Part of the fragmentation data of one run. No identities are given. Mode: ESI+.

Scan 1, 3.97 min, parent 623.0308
269.9366;41 287.9477;57 289.9457;58 291.9384;43 329.9578;44 331.9517;117 351.9620;81 352.9432;42 353.9544;54 393.9698;221 395.9650;44 413.9756;135 415.9704;147 455.9866;208 457.9856;65 475.9928;226 477.9873;371 478.9914;63 540.0056;1000 541.0068;128 558.0153;334 623.0311;942

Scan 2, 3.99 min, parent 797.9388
227.1391;85 253.1562;57 335.2358;648 336.2389;137 353.2415;98 378.1739;96 460.2510;1000 461.2534;343 462.2480;108 478.2612;871 479.2661;226 480.2596;75 496.2716;604 497.2753;194 498.2831;67 514.1860;57 514.2805;748 515.2843;181 516.2836;65 532.2930;848 533.2982;277 534.2974;70

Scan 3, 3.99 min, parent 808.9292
335.2336;461 336.2475;105 353.2402;91 429.2604;100 460.2506;829 461.2489;249 478.2580;762 479.2666;228 480.2559;85 496.2722;432 497.2699;133 514.2852;574 515.2316;84 515.2850;223 518.2625;100 532.1958;81 532.2900;654 533.2977;248 536.2568;194 554.2771;1000 555.2796;303 556.2645;112

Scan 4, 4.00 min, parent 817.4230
208.0560;156 299.0599;129 300.0576;129 335.2358;514 355.0615;117 460.2478;672 461.2555;296 478.2565;573 479.2592;146 496.2706;519 497.2801;126 514.1956;117 514.2768;527 515.2841;170 532.2323;165 532.2876;302 533.3057;204 536.2648;176 554.2766;1000 555.2901;253 576.2606;190 644.0068;164

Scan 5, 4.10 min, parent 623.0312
269.9367;45 287.9471;49 289.9414;83 291.9382;57 311.9460;49 331.9531;128 333.9479;48 351.9622;88 373.9618;45 393.9698;266 395.9645;51 413.9753;151 415.9710;143 455.9877;218 457.9817;81 475.9950;257 477.9897;446 478.9911;61 540.0068;1000 541.0101;128 558.0184;327 623.0325;927

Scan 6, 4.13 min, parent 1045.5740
335.2368;182 353.2432;76 460.2516;505 461.2560;136 462.2636;226 463.2712;94 478.2592;577 479.2648;196 480.2708;74 496.2722;535 497.2730;169 498.2825;131 514.2825;976 515.2833;293 516.2936;243 517.2922;72 532.2925;1000 533.2974;274 534.2919;66 536.2642;214 537.2679;67 538.2806;126

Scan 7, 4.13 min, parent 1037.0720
462.2647;513 463.2711;447 464.2683;256 480.2737;187 481.2808;133 496.2714;109 498.2867;324 499.2913;285 500.2872;177 514.2820;315 515.2883;96 516.2976;1000 517.2993;750 518.3014;481 519.3003;151 532.2941;111 536.2639;121 538.2847;127 1031.5936;89 1032.5985;215 1033.5997;205 1034.5972;122

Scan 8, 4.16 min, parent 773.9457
208.0614;205 337.2506;225 338.2543;61 462.2661;1000 463.2697;303 464.2676;87 480.2769;152 481.2804;48 498.2869;244 499.2909;74 516.2979;425 517.3001;130 518.3018;46

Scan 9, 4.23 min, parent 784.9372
148.0006;49 208.0619;192 337.2501;245 338.2540;56 413.2636;73 431.2770;60 462.2655;1000 463.2692;309 464.2668;103 480.2760;180 481.2785;56 498.2874;234 499.2868;72 502.2585;81 516.2975;431 517.3010;139 518.2958;52 520.2713;160 521.2789;44 538.2811;806 539.2837;256 540.2864;87

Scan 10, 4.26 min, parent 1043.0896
208.0595;32 462.2667;451 463.2670;111 464.2608;35 480.2766;143 481.2794;40 498.2886;309 499.2897;86 516.2975;799 517.3031;258 518.2986;90 520.2690;68 532.2913;142 538.2799;1000 539.2801;312 540.2778;89 641.3148;32 928.5703;46 1031.5983;258 1032.5996;165 1033.5972;83 1034.6013;38

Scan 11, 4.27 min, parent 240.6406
107.0820;151 108.0051;252 126.0168;1000 131.0808;315 133.0982;109 135.1105;155 143.0805;155 147.1134;409 157.0990;239 159.1139;356 161.1245;105 170.1072;93 171.1107;95 173.1256;123 175.1401;104 185.1299;134 187.1469;93 197.1300;163 199.1485;141 208.0553;112 213.1606;149 224.2035;104

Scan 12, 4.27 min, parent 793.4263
208.0598;266 209.0645;44 213.1648;43 337.2507;343 338.2546;88 413.2674;43 462.2650;1000 463.2703;306 464.2613;119 480.2788;190 481.2830;51 498.2872;198 499.2898;68 500.2166;176 502.2675;43 516.2980;316 517.2924;68 518.2267;88 520.2724;51 538.2776;449 539.2894;129 560.2589;125

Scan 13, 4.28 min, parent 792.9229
147.9975;40 208.0612;251 337.2512;309 338.2495;76 413.2715;41 462.2670;1000 463.2704;279 464.2728;88 480.2780;147 498.2889;160 499.2882;79 500.2109;86 516.2441;68 516.3000;284 517.2968;82 518.2297;76 520.2678;69 536.2425;39 538.2808;363 539.2843;85 540.2796;45 560.2516;71

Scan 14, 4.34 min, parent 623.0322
125.9861;46 269.9363;53 287.9470;46 289.9415;77 290.9265;44 331.9528;123 349.9643;43 351.9590;84 353.9530;52 373.9630;49 393.9691;255 413.9774;142 415.9709;150 455.9860;179 457.9828;77 475.9912;230 477.9883;401 478.9922;51 540.0046;1000 541.0091;110 558.0170;326 623.0312;919

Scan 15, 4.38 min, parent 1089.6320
238.0715;188 253.1933;152 271.2050;153 337.2560;152 413.3022;154 462.2669;1000 463.2655;299 480.2787;226 498.2873;295 502.3053;395 516.2983;703 517.2937;214 520.3120;354 521.3085;157 538.2925;841 539.2814;233 556.3251;282 557.3351;202 560.2621;432 574.3414;541 575.3447;162 964.6138;163

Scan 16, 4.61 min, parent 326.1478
152.0587;38 153.0642;60 167.0572;111 185.0679;1000 186.0700;117 195.0456;31 213.0640;308 214.0632;52 229.0887;35 233.0317;131 251.0417;70 280.1383;35

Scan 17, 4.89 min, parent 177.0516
108.0208;42 109.0002;40 111.0431;46 121.0068;172 121.0227;347 122.0273;141 138.0169;48 149.0206;1000 149.0575;64 149.0996;49 150.0043;42 150.0223;93 167.0310;76

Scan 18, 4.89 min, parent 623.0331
269.9359;57 287.9432;50 289.9378;74 290.9317;46 291.9303;46 331.9547;162 351.9588;116 353.9553;52 391.9770;44 393.9677;196 395.9616;56 413.9763;190 415.9733;158 455.9896;216 457.9789;77 475.9952;246 477.9863;368 478.9901;64 540.0060;1000 541.0074;135 558.0178;335 623.0322;903

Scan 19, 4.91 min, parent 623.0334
204.9682;47 287.9460;49 289.9448;61 291.9341;57 292.9201;46 311.9485;51 331.9528;157 351.9548;67 353.9514;76 393.9686;238 395.9689;61 413.9718;140 415.9700;136 455.9903;173 457.9785;55 475.9901;232 477.9876;411 478.9901;48 540.0073;1000 541.0048;125 558.0177;294 623.0310;879

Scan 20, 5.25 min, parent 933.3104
173.0831;38 217.0295;60 294.2725;374 295.2839;114 312.2011;49 312.2884;1000 313.2825;144 314.2945;49 516.3452;40 532.1862;41 554.2834;39 577.2891;38 641.2956;37 894.4209;40 929.5457;39

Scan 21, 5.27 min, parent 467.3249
169.0062;36 169.0725;1000 170.0771;164 465.3222;34

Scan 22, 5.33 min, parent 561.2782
135.1122;94 142.9345;395 144.9316;162 145.0963;91 147.9999;601 149.1251;97 175.1421;97 203.1484;92 211.1446;97 215.1692;96 239.1727;89 365.3227;93 381.3073;129 461.3555;111 506.3032;206 507.2816;107 507.3375;99 526.2848;1000 527.2831;338 528.2638;164 528.3102;392 544.2974;96

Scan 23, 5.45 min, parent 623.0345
125.9869;64 204.9734;61 245.9371;44 247.9306;51 269.9386;55 289.9415;106 290.9249;45 311.9487;57 331.9573;130 351.9553;107 393.9684;259 413.9751;164 415.9745;134 455.9858;260 457.9848;79 475.9955;284 477.9881;426 478.9853;82 540.0058;1000 541.0049;153 558.0178;283 623.0316;971

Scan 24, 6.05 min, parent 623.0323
245.9333;67 269.9380;72 289.9427;138 291.9340;67 327.0771;134 329.9507;76 331.9493;101 351.9602;159 353.9591;74 393.9698;249 395.9698;64 413.9720;142 415.9732;185 455.9855;214 457.9875;56 475.9938;232 477.9894;387 540.0043;1000 541.0134;119 558.0182;276 559.0167;61 623.0345;903

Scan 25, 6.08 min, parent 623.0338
204.9745;66 269.9213;55 285.9501;66 289.9399;50 327.0822;88 331.9563;119 333.9470;83 349.9688;60 351.9569;68 373.9692;50 393.9656;199 413.9732;207 415.9746;125 455.9871;212 457.9777;94 475.9970;262 477.9885;395 478.9778;58 540.0058;1000 541.0059;152 558.0173;314 623.0325;892

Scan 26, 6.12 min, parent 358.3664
106.0843;65 109.0508;93 109.0982;71 126.0022;57 136.0654;59 137.0423;53 151.0585;53 163.0693;53 175.0167;56 184.0519;66 184.0704;62 327.0726;92 340.3344;127 341.3389;60 342.3593;88 356.3345;61 358.3671;1000

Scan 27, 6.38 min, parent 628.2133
126.0439;33 184.0738;38 188.0851;47 199.0168;37 220.0373;48 225.0352;78 276.0684;36 299.0673;50 301.1361;1000 302.1345;225 303.1397;55 343.1748;32 348.2663;33 348.9648;32 349.0560;188 349.2858;36 350.0660;47 351.2514;162 355.0692;68 359.0087;64 544.3446;35 625.3819;33

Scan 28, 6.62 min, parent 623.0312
125.9863;65 265.0095;65 269.9360;61 287.9450;66 289.9416;57 331.9498;124 341.2972;67 351.9517;151 353.9492;75 393.9704;189 413.9751;125 415.9721;132 443.2578;63 455.9826;194 457.9809;56 475.9891;248 477.9875;315 478.9905;80 540.0065;1000 540.9990;104 558.0213;272 623.0336;872

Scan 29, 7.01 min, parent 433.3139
107.0865;49 136.0083;89 140.0372;88 152.9993;57 153.0364;1000 154.0252;104 321.1506;70 383.2618;52 383.3289;61

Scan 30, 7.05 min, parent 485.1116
104.1032;127 125.0001;84 184.0728;180 225.0486;220 226.0485;97 227.0401;202 262.9822;72 263.0435;275 301.0604;278 302.0537;65 311.1716;73 319.0331;68 319.0535;82 319.1078;554 320.1161;131 329.1475;68 341.3134;74 375.1668;501 376.1667;164 393.1759;72 431.2286;83 485.1110;1000

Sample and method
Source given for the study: animalia
Mass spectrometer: maXis
Preparation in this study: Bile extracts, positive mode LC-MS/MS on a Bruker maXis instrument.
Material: bile
Method: positive mode LC-MS/MS, maXis
Dataset: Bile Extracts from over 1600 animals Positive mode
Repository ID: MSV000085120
